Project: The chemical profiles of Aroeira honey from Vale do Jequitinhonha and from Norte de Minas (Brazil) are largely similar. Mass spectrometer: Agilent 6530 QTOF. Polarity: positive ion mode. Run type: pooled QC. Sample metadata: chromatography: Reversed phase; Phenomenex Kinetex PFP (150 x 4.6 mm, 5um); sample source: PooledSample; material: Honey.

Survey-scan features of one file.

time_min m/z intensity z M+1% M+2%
9.62 128.049 1.7e3 - - -
9.62 159.091 1.5e3 - - -
9.62 258.112 1.4e3 - - -
9.62 143.071 1.3e3 - - -
9.62 427.185 1.2e3 - - -
9.63 123.098 2.1e3 - - -
9.63 116.931 1.4e3 - - -
9.63 118.064 1.3e3 - - -
9.64 289.162 4.7e3 1 22 -
9.64 145.178 3.1e3 - - -
9.64 158.096 2.6e3 - - -
9.64 353.303 1.2e3 - - -
9.64 185.042 1.1e3 - - -
9.65 276.180 2.0e3 - - -
9.65 307.115 1.5e3 - - -
9.65 293.102 1.4e3 - - -
9.65 126.950 1.2e3 - - -
9.66 284.111 3.7e3 - - -
9.66 166.085 1.6e3 - - -
9.67 267.113 4.7e3 1 27 -
9.67 148.112 2.9e3 - - -
9.67 195.064 4.1e3 - - -
9.67 334.223 3.6e3 - - -
9.67 120.081 3.4e3 - - -
9.67 245.130 1.8e3 - - -
9.67 214.180 1.2e3 - - -
9.68 367.130 2.4e3 1 25 -
9.68 137.096 1.6e3 - - -
9.70 263.119 1.9e3 - - -
9.71 164.070 1.5e3 - - -
9.71 127.037 1.4e3 - - -
9.71 167.068 1.1e3 - - -
9.71 314.104 1.1e3 - - -
9.72 315.144 2.2e3 - - -
9.72 115.052 1.1e3 - - -
9.72 128.953 1.6e3 - - -
9.72 335.099 1.5e3 - - -
9.72 109.069 1.3e3 - - -
9.72 363.201 1.1e3 - - -
9.72 138.965 1.1e3 - - -
